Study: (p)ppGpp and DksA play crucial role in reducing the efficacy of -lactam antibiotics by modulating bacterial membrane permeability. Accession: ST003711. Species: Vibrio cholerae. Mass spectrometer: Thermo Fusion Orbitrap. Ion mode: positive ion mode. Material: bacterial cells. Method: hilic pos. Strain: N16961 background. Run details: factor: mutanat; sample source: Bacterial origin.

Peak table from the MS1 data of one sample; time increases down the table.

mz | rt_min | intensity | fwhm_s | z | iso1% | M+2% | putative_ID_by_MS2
207.005 | 6.36 | 1.5e5 | 12 | 1 | 6 | - | C6H8O6P+
293.098 | 6.36 | 1.4e5 | 7 | - | - | - |
283.019 | 6.36 | 1.4e5 | 14 | 1 | 6 | - |
559.023 | 6.36 | 9.5e4 | 11 | 1 | 13 | - | C12H26KO18P2+
216.063 | 6.39 | 6.4e6 | 7 | 1 | 6 | 1 |
198.053 | 6.39 | 8.3e5 | 7 | 1 | 6 | - |
254.019 | 6.39 | 7.6e5 | 9 | 1 | 5 | 6 |
431.119 | 6.39 | 5.6e5 | 7 | 1 | 10 | - |
476.093 | 6.39 | 5.4e5 | 7 | 1 | 12 | - |
225.016 | 6.39 | 4.8e5 | 11 | 1 | 6 | 2 | C6H10O7P+
176.103 | 6.39 | 3.8e5 | 7 | - | - | - | Citrulline, C6H13N3O3 [M+H]+
514.049 | 6.39 | 2.7e5 | 7 | 1 | 13 | 5 |
521.067 | 6.39 | 2.4e5 | 9 | - | - | - | C12H27O18P2+
127.039 | 6.39 | 2.2e5 | 9 | 1 | 7 | - |
98.984 | 6.39 | 1.9e5 | 11 | - | - | - |
238.045 | 6.39 | 1.6e5 | 9 | - | - | - |
159.076 | 6.39 | 1.3e5 | 7 | - | - | - |
691.149 | 6.39 | 1.2e5 | 7 | - | - | - |
156.077 | 6.42 | 3.7e5 | 16 | 1 | 7 | - | histidine, C6H9N3O2 [M+H]+
462.220 | 6.44 | 5.8e5 | 7 | 1 | 18 | - |
266.106 | 6.44 | 1.3e5 | 9 | 1 | 11 | - | C10H20NO5S+
500.175 | 6.44 | 1.2e5 | 9 | 1 | 16 | - |
391.182 | 6.47 | 3.3e5 | 7 | 1 | 17 | - |
336.949 | 6.47 | 1.0e5 | 21 | - | - | - |
434.926 | 6.47 | 9.2e4 | 16 | 1 | 6 | 13 |
427.095 | 6.50 | 1.1e5 | 9 | - | - | - |
174.896 | 6.53 | 2.8e5 | 28 | - | - | - |
320.145 | 6.53 | 2.2e5 | 7 | 1 | 14 | - | C12H22N3O7+
310.829 | 6.56 | 1.5e5 | 18 | - | - | - |
294.855 | 6.56 | 1.1e5 | 21 | - | - | - |
522.203 | 6.68 | 4.2e5 | 9 | 1 | 21 | 4 |
106.086 | 6.68 | 2.6e5 | 9 | - | - | - | C4H11NO2 [M+H]+
203.223 | 6.68 | 1.2e5 | 30 | 1 | 12 | - | Spermine, C10H26N4 [M+H]+
131.118 | 6.71 | 7.0e5 | 9 | 1 | 7 | - | N-acetylputrescine, C6H14N2O [M+H]+
543.132 | 6.71 | 1.9e5 | 9 | 1 | 21 | - |
168.150 | 6.71 | 9.5e4 | 12 | 1 | 12 | - | C9H18N3+
292.285 | 6.77 | 1.8e5 | 140 | - | - | - | C16H38NO3+
193.143 | 6.80 | 1.2e5 | 345 | - | - | - | C9H21O4+
276.261 | 6.83 | 2.1e5 | 147 | 1 | 8 | - |
278.269 | 6.86 | 2.1e5 | 144 | 1 | 18 | - |
462.147 | 6.89 | 1.2e5 | 90 | 1 | 29 | - |
261.243 | 6.92 | 5.4e5 | 140 | 1 | 17 | 1 | C15H33O3+
684.256 | 6.92 | 2.0e5 | 7 | 1 | 29 | - |
191.103 | 6.92 | 1.1e5 | 7 | - | - | - | 2,6-diaminopimelic acid, C7H14N2O4 [M+H]+
705.185 | 6.92 | 1.1e5 | 7 | - | - | - |
275.258 | 6.95 | 1.2e6 | 147 | - | - | - | C16H35O3+
72.081 | 6.95 | 2.2e5 | 32 | 1 | 6 | - |
89.107 | 6.95 | 1.6e5 | 30 | 1 | 5 | - |
80.050 | 6.95 | 1.5e5 | 74 | - | - | - | C5H6N+
135.102 | 6.95 | 1.0e5 | 137 | - | - | - |
376.788 | 7.04 | 9.7e4 | 11 | - | - | - |
314.787 | 7.07 | 2.1e5 | 11 | - | - | - |
212.852 | 7.07 | 1.5e5 | 39 | - | - | - |
232.842 | 7.07 | 1.5e5 | 11 | - | - | - |
136.940 | 7.09 | 1.3e7 | 9 | 1 | 2 | 14 |
234.917 | 7.09 | 1.3e7 | 7 | 1 | 4 | 23 |
332.894 | 7.09 | 9.5e6 | 7 | 1 | 7 | 30 |
176.875 | 7.09 | 4.8e6 | 11 | 1 | 1 | 22 |
430.871 | 7.09 | 2.1e6 | 7 | 1 | 9 | 37 |
290.884 | 7.09 | 1.6e6 | 7 | 1 | 4 | 28 |
318.879 | 7.09 | 1.4e6 | 7 | 1 | 5 | 29 |
94.930 | 7.09 | 1.1e6 | 11 | - | - | - |
528.848 | 7.09 | 1.1e6 | 7 | 1 | 11 | 40 |
372.829 | 7.09 | 9.9e5 | 7 | 1 | 6 | 37 |
220.902 | 7.09 | 6.7e5 | 7 | 1 | 4 | 24 |
470.806 | 7.09 | 5.4e5 | 7 | 1 | 9 | 41 |
626.825 | 7.09 | 4.8e5 | 7 | - | - | - |
122.925 | 7.09 | 4.8e5 | 11 | - | - | - |
330.819 | 7.09 | 3.1e5 | 7 | - | - | - |
628.805 | 7.09 | 3.1e5 | 7 | - | - | - |
112.896 | 7.09 | 3.1e5 | 12 | - | - | - |
416.856 | 7.09 | 2.9e5 | 7 | - | - | - |
336.890 | 7.09 | 2.8e5 | 7 | - | - | - |
666.760 | 7.09 | 2.8e5 | 7 | - | - | - |
313.214 | 7.09 | 2.5e5 | 14 | 1 | 17 | 7 |
628.823 | 7.09 | 2.5e5 | 7 | - | - | - |
530.828 | 7.09 | 2.4e5 | 7 | - | - | - |
274.852 | 7.09 | 2.3e5 | 7 | - | - | - |
514.833 | 7.09 | 2.3e5 | 7 | - | - | - |
238.913 | 7.09 | 2.1e5 | 7 | - | - | - |
568.783 | 7.09 | 2.0e5 | 7 | - | - | - |
192.907 | 7.09 | 1.8e5 | 7 | - | - | - |
96.928 | 7.09 | 1.8e5 | 11 | - | - | - |
472.786 | 7.09 | 1.8e5 | 7 | - | - | - |
630.784 | 7.09 | 1.8e5 | 7 | - | - | - |
308.850 | 7.09 | 1.7e5 | 7 | - | - | - |
668.740 | 7.09 | 1.7e5 | 7 | - | - | - |
486.838 | 7.09 | 1.7e5 | 7 | - | - | - |
630.803 | 7.09 | 1.6e5 | 7 | - | - | - |
668.759 | 7.09 | 1.5e5 | 7 | - | - | - |
299.198 | 7.09 | 1.5e5 | 14 | 1 | 16 | 7 |
334.874 | 7.09 | 1.4e5 | 7 | - | - | - |
374.809 | 7.09 | 1.4e5 | 9 | - | - | - |
276.868 | 7.09 | 1.3e5 | 7 | - | - | - |
766.716 | 7.09 | 1.2e5 | 7 | - | - | - |
418.854 | 7.09 | 1.2e5 | 7 | - | - | - |
570.782 | 7.09 | 1.1e5 | 7 | - | - | - |
532.825 | 7.09 | 1.1e5 | 7 | - | - | - |
632.763 | 7.09 | 1.0e5 | 7 | - | - | - |
358.814 | 7.09 | 1.0e5 | 7 | - | - | - |
